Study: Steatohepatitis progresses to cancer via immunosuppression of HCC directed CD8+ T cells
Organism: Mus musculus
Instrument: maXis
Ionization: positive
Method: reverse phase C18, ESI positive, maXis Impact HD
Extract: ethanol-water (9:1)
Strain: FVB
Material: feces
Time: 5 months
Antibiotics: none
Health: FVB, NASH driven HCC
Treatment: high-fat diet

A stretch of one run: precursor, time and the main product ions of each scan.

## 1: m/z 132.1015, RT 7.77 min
86.0982 100
111.0211 8
118.0338 17
128.9799 9
132.1030 83

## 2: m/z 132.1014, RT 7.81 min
86.0972 100
87.0958 6
111.0194 6
124.9639 6
132.0993 79

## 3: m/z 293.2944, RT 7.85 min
135.1202 2
159.0572 3
161.1312 3
165.1368 3
210.9730 3
215.7679 2
277.2149 11
278.2214 3
286.7358 2
293.2942 100

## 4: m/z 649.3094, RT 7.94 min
155.0094 100
211.0356 24
229.0414 17
234.9774 20
309.0116 21
317.2141 9
495.2999 17
631.2990 21
646.3971 9
649.3118 82

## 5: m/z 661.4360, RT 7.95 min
121.0996 3
173.1294 3
207.0016 4
229.1522 100
230.1554 13
339.2855 14
389.1835 8
661.4344 35

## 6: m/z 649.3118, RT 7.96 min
155.0101 100
173.0209 9
211.0321 38
229.0401 21
234.9763 17
290.9981 29
309.0118 33
495.3095 25
631.3069 30
649.3145 85

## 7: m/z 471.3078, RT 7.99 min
75.0452 23
98.9852 79
155.0098 97
173.0197 84
229.0449 41
299.2959 35
327.2880 41
328.2953 21
469.3004 45
471.3073 100

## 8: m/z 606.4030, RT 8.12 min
121.0998 4
136.0424 5
156.0465 10
171.1213 4
199.1186 5
230.1566 4
275.1205 4
334.1534 4
604.4120 21
606.4008 100

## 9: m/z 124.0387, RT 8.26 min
106.0285 5
124.0390 100

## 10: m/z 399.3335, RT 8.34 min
185.1053 55
186.1136 11
264.2734 5
265.1894 4
379.3112 7
381.3253 58
382.3265 18
397.2867 6
397.3269 8
399.3351 100

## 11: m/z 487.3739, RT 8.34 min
122.0275 3
180.0118 6
257.1523 4
341.3033 4
343.3124 4
466.3074 4
484.3275 11
485.2650 5
485.3280 11
487.3762 100

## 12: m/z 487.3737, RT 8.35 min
131.0855 5
151.1050 3
180.0093 3
343.3170 4
470.2604 3
472.3257 3
484.3216 6
485.2889 4
485.3316 3
487.3744 100

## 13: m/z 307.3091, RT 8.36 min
123.1239 3
124.0957 11
136.9303 5
154.9408 4
170.0572 4
242.1347 4
276.1355 9
279.2493 4
305.2814 3
307.3074 100

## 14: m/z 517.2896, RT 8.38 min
176.9921 21
184.0698 16
339.2843 7
496.3112 8
500.3704 9
514.3575 7
515.2486 11
515.3158 35
515.3761 9
517.2905 100

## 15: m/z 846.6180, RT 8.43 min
104.1083 6
341.3007 6
487.2784 32
488.2804 11
546.3517 100
547.3552 23
548.3577 4

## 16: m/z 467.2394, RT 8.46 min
89.0608 5
149.0955 27
155.0080 4
373.3053 7
403.1812 6
411.3609 7
429.3703 11
464.3905 5
465.3635 6
467.2386 100

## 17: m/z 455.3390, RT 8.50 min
99.0824 13
115.0378 33
116.0730 13
247.1781 13
357.2196 21
407.1601 13
419.3266 15
438.2941 16
452.3821 62
453.3578 100

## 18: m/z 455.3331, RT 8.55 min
115.0358 11
135.1118 1
239.0247 1
343.3123 1
417.2872 1
452.3731 6
453.2925 3
453.3764 6
453.8010 2
455.3310 100

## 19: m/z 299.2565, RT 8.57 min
83.0885 20
95.0848 33
121.1041 14
154.9451 15
208.1752 12
209.0322 16
263.2306 26
274.1173 15
283.2539 16
299.2598 100

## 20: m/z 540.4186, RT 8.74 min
352.2970 23
354.3117 22
355.3115 22
366.3153 64
381.3233 25
523.3878 62
524.3912 25
537.2464 68
538.2526 56
540.4177 100

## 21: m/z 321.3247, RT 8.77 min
111.0916 1
124.1012 1
186.2223 1
249.1401 1
305.2431 2
313.7702 1
319.2192 1
319.2769 1
319.3159 1
321.3241 100

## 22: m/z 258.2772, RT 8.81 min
147.1168 8
175.1501 7
190.0957 8
219.1193 6
225.1135 8
231.0848 6
237.1511 9
238.1718 11
245.1493 9
258.2755 100

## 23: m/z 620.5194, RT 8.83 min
321.2363 100
322.2388 19
322.2686 47
323.2702 16
520.2712 4
617.3922 4
618.4318 3
620.5133 3

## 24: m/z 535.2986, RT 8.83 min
104.1060 10
176.9899 11
184.0702 11
195.0003 15
269.0316 7
341.3038 13
393.3416 6
532.3642 12
533.3407 10
535.2965 100

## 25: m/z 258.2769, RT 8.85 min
81.0696 7
92.9852 7
113.1339 7
123.1190 7
133.0675 7
137.1271 8
169.0950 7
230.1399 7
252.1178 7
258.2756 100

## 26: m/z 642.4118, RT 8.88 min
122.0594 23
165.0885 8
220.0361 100
221.0390 14
238.0481 26
256.0571 13
274.0673 86
369.3491 25
639.2731 8
642.4175 47

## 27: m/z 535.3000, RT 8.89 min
149.0137 7
176.9921 13
184.0716 22
195.0045 17
341.3021 11
367.3177 7
516.3716 10
533.3568 15
533.3939 11
535.3015 100

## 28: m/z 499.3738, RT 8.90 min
95.0843 5
131.0818 5
230.0474 5
240.2675 5
313.2098 4
463.2657 5
496.3425 5
497.2786 5
497.3568 21
499.3698 100

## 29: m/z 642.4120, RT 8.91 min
122.0584 15
220.0347 66
221.0370 10
238.0483 23
256.0584 13
274.0663 100
275.0690 6
369.3505 13
370.3559 7
642.4158 81

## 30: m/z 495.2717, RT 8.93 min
155.0119 10
159.1177 10
165.0893 6
240.2705 6
283.2741 7
341.3029 24
492.3410 9
493.2816 7
493.3575 8
495.2702 100

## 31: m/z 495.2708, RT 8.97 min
135.1213 6
149.1329 7
240.2633 7
341.3035 13
457.3627 12
492.3274 8
492.3780 8
493.3332 12
493.3803 14
495.2691 100

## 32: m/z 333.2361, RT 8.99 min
231.0892 19
241.1077 13
259.1168 21
273.1367 20
301.2210 82
301.7224 23
310.2229 100
310.7287 82
311.1841 21
329.1981 30

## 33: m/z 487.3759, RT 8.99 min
81.0728 2
149.0004 2
321.2822 2
471.3503 2
484.4054 2
485.2754 3
485.3222 17
485.3549 16
485.4151 2
487.3743 100

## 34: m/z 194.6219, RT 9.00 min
108.0695 28
125.0934 18
135.0458 100
150.0590 27
178.1157 19

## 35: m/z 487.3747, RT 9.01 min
197.0756 2
424.3780 1
467.3133 1
484.2902 1
484.3573 2
484.4012 1
485.3244 16
485.3589 11
485.4089 2
487.3737 100

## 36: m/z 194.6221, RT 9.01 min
110.9768 20
135.0466 36
136.0739 24
137.0473 17
139.0427 32
141.1319 31
183.1080 46
192.1199 100

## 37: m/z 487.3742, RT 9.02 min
197.0788 1
262.1478 1
451.3580 1
468.3183 1
484.2654 1
484.3857 1
484.4239 1
485.3251 16
485.4000 3
487.3730 100

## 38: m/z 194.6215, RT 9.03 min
108.0685 12
113.0381 15
119.0169 16
135.0449 100
136.1163 14
143.9772 13
177.0194 9
178.1191 11
192.0808 11
192.1187 35

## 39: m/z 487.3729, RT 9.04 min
108.0457 1
148.9991 1
197.0775 1
339.3025 1
469.3653 1
484.3365 2
484.4026 3
485.3234 13
485.4134 4
487.3727 100

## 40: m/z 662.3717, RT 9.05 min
126.0227 10
197.0792 100
198.0812 9
237.1062 9
331.1834 10
337.2061 10
659.5115 13
660.4449 13
660.5137 9
662.3672 31

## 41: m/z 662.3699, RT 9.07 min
126.0228 14
197.0794 100
337.2009 24
374.2559 20
377.2583 15
466.3154 17
659.4365 23
660.4260 25
660.4778 15
662.3701 47

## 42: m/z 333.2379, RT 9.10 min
81.0690 31
151.0938 20
206.1279 28
259.1177 38
275.1808 21
301.2192 20
301.7282 24
310.2263 100
310.7269 39
312.2154 26

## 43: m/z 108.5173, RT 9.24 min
87.0055 100
88.0210 97
96.0074 70
97.0017 97

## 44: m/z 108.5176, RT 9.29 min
77.9996 11
86.0070 10
87.0057 100
92.0377 12
93.0221 12
96.0093 60
98.0141 13
98.1169 10
105.0187 21

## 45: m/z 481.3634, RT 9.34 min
127.0130 3
179.0709 7
183.0386 7
206.1177 4
223.0638 5
297.0789 5
299.0658 4
447.2819 7
479.3490 5
481.3647 100

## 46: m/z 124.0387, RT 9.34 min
114.0246 7
124.0379 100

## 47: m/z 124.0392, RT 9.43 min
115.9647 3
124.0387 100

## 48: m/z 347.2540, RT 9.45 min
109.1000 6
159.0776 8
191.1896 6
233.1197 8
239.1999 7
299.2348 8
303.1033 10
327.2593 13
336.7639 7
347.2533 100

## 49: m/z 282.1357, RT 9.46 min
219.2109 9
222.1123 19
223.1205 10
229.1211 11
241.1218 24
243.1171 21
244.1188 8
252.1227 57
264.1234 37
282.1343 100

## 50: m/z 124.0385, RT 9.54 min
96.0474 5
124.0371 100

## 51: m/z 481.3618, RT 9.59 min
179.0682 6
213.1276 3
247.2446 4
443.3559 3
462.3691 7
464.3846 9
465.3922 4
479.2709 4
479.3438 23
481.3640 100

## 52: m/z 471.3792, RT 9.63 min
135.1185 4
140.0655 6
251.0480 6
419.2286 10
453.3530 5
457.3517 6
469.2982 9
469.3262 15
469.3889 6
471.3783 100

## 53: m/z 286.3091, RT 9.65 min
85.1005 3
87.0448 3
95.0848 10
146.0667 6
196.1339 6
216.1265 5
225.2113 6
239.0780 5
268.3074 4
286.3085 100

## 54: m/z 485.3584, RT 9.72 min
191.1039 1
197.0788 5
290.1853 1
321.2747 6
322.2824 1
468.4013 1
482.3929 3
483.3156 2
483.3740 8
485.3586 100

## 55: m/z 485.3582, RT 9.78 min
197.0818 2
321.2748 4
322.2786 2
331.2567 2
464.3842 4
482.3713 9
483.3790 61
485.3578 100

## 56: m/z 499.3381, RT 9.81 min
140.0668 7
155.0101 2
184.0700 3
221.1474 3
463.3443 3
496.3206 3
497.2656 6
497.3584 9
497.4216 3
499.3368 100

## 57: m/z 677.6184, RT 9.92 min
349.2708 18
350.3022 100
351.3043 22
675.4222 3
675.4863 6

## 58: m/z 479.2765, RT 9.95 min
107.0891 3
119.0820 4
123.1199 4
135.1148 4
165.0901 4
171.1372 4
425.3712 4
476.3727 3
477.3917 4
479.2763 100

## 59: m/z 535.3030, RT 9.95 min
119.0825 3
142.0249 10
147.1162 3
397.3832 5
515.3270 2
532.3672 8
533.2822 3
533.3712 12
533.4409 2
535.3034 100

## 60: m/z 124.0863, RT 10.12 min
123.0897 12
123.1140 3
124.0385 61
124.0869 100
124.1208 4
